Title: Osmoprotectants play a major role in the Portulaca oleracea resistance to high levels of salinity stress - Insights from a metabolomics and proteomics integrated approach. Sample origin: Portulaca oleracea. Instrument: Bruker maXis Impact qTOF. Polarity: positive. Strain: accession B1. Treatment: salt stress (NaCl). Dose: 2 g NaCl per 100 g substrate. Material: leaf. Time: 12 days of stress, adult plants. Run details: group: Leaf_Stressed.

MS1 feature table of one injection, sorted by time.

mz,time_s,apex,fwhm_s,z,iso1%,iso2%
434.2,479,2.0e3,4,-,-,-
370.2,480,1.3e3,2,-,-,-
844.2,481,2.3e3,4,-,-,-
191.1,482,2.0e3,3,-,-,-
614.2,482,1.2e3,2,-,-,-
209.2,482,2.7e3,2,-,-,-
225.1,483,1.5e3,6,-,-,-
189.1,483,1.5e3,3,-,-,-
411.2,483,2.9e3,4,-,-,-
406.2,483,2.6e3,4,-,-,-
96.5,483,1.4e3,2,-,-,-
534.2,486,1.7e3,2,-,-,-
137.1,487,1.4e3,4,-,-,-
1004.3,487,2.2e3,4,-,-,-
346.1,487,2.1e3,4,-,-,-
225.1,492,1.7e3,9,-,-,-
412.2,495,1.7e3,2,-,-,-
197.1,497,1.3e3,2,-,-,-
197.1,498,1.3e3,2,-,-,-
842.3,499,1.5e3,2,-,-,-
308.1,500,1.5e3,3,-,-,-
96.5,501,1.4e3,2,-,-,-
269.1,502,2.9e3,4,-,-,-
325.1,502,1.8e3,3,-,-,-
251.1,502,2.4e3,3,-,-,-
273.1,503,1.9e3,4,-,-,-
207.1,503,1.7e3,6,-,-,-
389.1,503,2.7e3,3,-,-,-
355.2,503,2.0e3,3,-,-,-
387.2,503,2.0e3,5,-,-,-
409.2,503,1.3e3,3,-,-,-
384.2,504,2.1e3,4,-,-,-
153.1,504,1.8e3,2,-,-,-
135.1,505,2.3e3,4,-,-,-
974.3,505,2.5e3,3,-,-,-
504.2,505,1.6e3,3,-,-,-
501.2,506,2.6e3,4,-,-,-
237.1,507,2.3e3,2,-,-,-
219.1,507,1.6e3,4,-,-,-
147.0,507,1.5e3,3,-,-,-
119.1,511,1.6e3,31,-,-,-
610.3,511,1.6e3,3,-,-,-
238.0,513,1.6e3,4,-,-,-
219.1,514,2.4e3,3,-,-,-
237.1,514,2.6e3,3,-,-,-
211.1,515,1.6e3,2,-,-,-
96.0,515,1.4e3,6,-,-,-
473.2,517,1.7e3,2,-,-,-
872.3,519,2.4e3,4,-,-,-
534.2,519,1.7e3,3,-,-,-
105.0,520,1.6e3,2,-,-,-
223.1,520,2.0e3,3,-,-,-
420.2,520,1.5e3,1,-,-,-
195.1,520,1.3e3,2,-,-,-
864.2,523,2.3e3,4,1,60,-
119.1,523,1.6e3,9,-,-,-
285.2,524,2.7e3,4,-,-,-
487.2,524,1.3e3,2,-,-,-
610.3,524,2.0e3,3,-,-,-
894.2,528,1.6e3,3,-,-,-
267.1,528,1.9e3,5,-,-,-
324.2,529,1.9e3,3,-,-,-
285.3,530,1.0e3,3,-,-,-
384.2,530,2.8e3,4,-,-,-
135.1,531,1.4e3,2,-,-,-
439.1,531,2.9e3,4,-,-,-
455.1,531,1.8e3,3,-,-,-
175.1,531,1.8e3,3,-,-,-
203.1,531,1.6e3,1,-,-,-
123.1,531,2.4e3,3,-,-,-
823.3,532,1.8e3,3,-,-,-
454.1,532,1.7e3,4,-,-,-
441.2,532,1.5e3,3,-,-,-
165.1,532,1.5e3,3,-,-,-
424.2,532,1.4e3,3,-,-,-
340.2,538,2.1e3,6,-,-,-
354.2,538,1.7e3,2,-,-,-
96.0,540,1.7e3,8,-,-,-
342.2,541,2.9e3,4,-,-,-
97.0,541,1.3e3,3,-,-,-
149.0,542,2.0e3,43,-,-,-
119.1,542,2.1e3,46,-,-,-
225.1,542,1.7e3,25,-,-,-
105.0,543,1.2e3,3,-,-,-
448.2,546,2.3e3,5,-,-,-
251.1,546,1.8e3,4,-,-,-
97.0,546,1.6e3,1,-,-,-
453.2,547,2.5e3,4,-,-,-
96.0,547,1.6e3,8,-,-,-
177.1,547,2.2e3,9,-,-,-
274.2,550,2.3e3,4,-,-,-
375.2,551,2.5e3,4,-,-,-
343.1,551,2.4e3,3,-,-,-
378.2,551,1.8e3,4,-,-,-
103.1,553,2.5e3,468,-,-,-
453.2,553,1.4e3,3,-,-,-
324.2,554,2.3e3,3,-,-,-
711.3,556,1.9e3,4,-,-,-
209.2,556,1.4e3,2,-,-,-
842.3,557,1.9e3,4,-,-,-
393.1,558,2.4e3,3,-,-,-
249.1,558,1.3e3,2,-,-,-
97.0,558,1.2e3,2,-,-,-
409.1,559,1.4e3,2,-,-,-
249.1,559,1.3e3,2,-,-,-
526.2,559,1.7e3,4,-,-,-
647.2,560,1.5e3,2,-,-,-
746.3,560,2.1e3,3,-,-,-
872.3,562,1.4e3,2,-,-,-
186.0,564,1.1e3,3,-,-,-
746.3,565,2.0e3,5,-,-,-
325.1,568,2.1e3,4,-,-,-
579.2,568,2.1e3,3,-,-,-
97.0,568,1.4e3,4,-,-,-
225.1,571,1.9e3,33,-,-,-
455.2,574,2.4e3,4,-,-,-
97.0,574,1.8e3,10,-,-,-
142.0,576,1.6e3,4,-,-,-
748.3,577,2.5e3,4,-,-,-
695.3,577,1.8e3,4,-,-,-
677.3,577,1.4e3,2,-,-,-
749.3,578,1.8e3,1,-,-,-
203.0,578,1.1e3,3,-,-,-
149.0,578,1.9e3,39,-,-,-
96.5,578,1.8e3,4,-,-,-
693.3,579,1.7e3,3,-,-,-
119.1,582,1.6e3,13,-,-,-
97.0,583,1.7e3,14,-,-,-
96.5,583,1.6e3,4,-,-,-
695.3,587,2.5e3,4,-,-,-
142.0,588,1.3e3,3,-,-,-
119.1,588,1.2e3,2,-,-,-
105.0,589,1.8e3,4,-,-,-
119.1,590,1.5e3,2,-,-,-
221.2,591,1.6e3,2,-,-,-
383.2,591,2.4e3,4,-,-,-
153.1,591,1.6e3,3,-,-,-
324.2,594,2.3e3,4,-,-,-
119.1,596,1.4e3,4,-,-,-
675.3,597,1.5e3,2,-,-,-
659.3,598,1.9e3,2,-,-,-
203.0,598,1.4e3,2,-,-,-
362.2,601,1.7e3,3,-,-,-
142.0,601,1.8e3,11,-,-,-
119.1,602,1.9e3,5,-,-,-
225.1,603,1.6e3,12,-,-,-
96.5,604,1.5e3,4,-,-,-
98.5,605,1.4e3,6,-,-,-
160.0,605,1.3e3,3,-,-,-
119.1,606,1.8e3,19,-,-,-
105.0,611,1.5e3,2,-,-,-
203.0,612,1.7e3,8,-,-,-
430.2,614,2.7e3,4,-,-,-
149.0,615,1.9e3,21,-,-,-
435.1,615,1.7e3,3,-,-,-
339.1,616,1.8e3,3,-,-,-
593.2,617,1.2e3,3,-,-,-
325.1,618,2.8e3,4,-,-,-
142.0,621,1.9e3,18,-,-,-
105.0,622,1.6e3,4,-,-,-
225.1,623,1.6e3,21,-,-,-
105.0,628,1.8e3,6,-,-,-
119.1,628,1.4e3,10,-,-,-
96.5,628,1.2e3,5,-,-,-
108.5,630,1.4e3,5,-,-,-
96.5,632,1.5e3,6,-,-,-
203.0,632,1.5e3,3,-,-,-
489.3,634,2.2e3,4,-,-,-
541.2,634,1.7e3,4,-,-,-
542.2,635,1.3e3,2,-,-,-
510.3,635,2.6e3,4,-,-,-
160.0,636,1.5e3,6,-,-,-
119.1,638,1.6e3,4,-,-,-
203.0,640,1.6e3,6,-,-,-
149.0,643,1.7e3,16,-,-,-
218.0,643,1.3e3,3,-,-,-
88.0,644,1.2e3,5,-,-,-
225.1,645,1.7e3,16,-,-,-
105.0,645,1.7e3,5,-,-,-
96.5,646,1.7e3,6,-,-,-
119.1,647,1.7e3,17,-,-,-
160.0,649,1.5e3,11,-,-,-
103.1,652,1.5e3,2,-,-,-
88.0,653,1.9e3,2,-,-,-
870.4,654,1.6e3,2,-,-,-
149.0,656,1.4e3,4,-,-,-
105.0,657,1.6e3,2,-,-,-
99.5,658,1.4e3,10,-,-,-
225.1,659,1.7e3,14,-,-,-
599.2,660,2.4e3,4,-,-,-
594.3,660,1.8e3,4,-,-,-
358.1,661,1.9e3,3,-,-,-
114.0,661,1.3e3,4,-,-,-
105.0,663,1.7e3,9,-,-,-
88.0,664,2.0e3,2,-,-,-
160.0,664,1.5e3,9,-,-,-
149.0,669,1.7e3,7,-,-,-
218.0,669,1.3e3,2,-,-,-
103.1,671,1.8e3,26,-,-,-
105.0,673,1.2e3,3,-,-,-
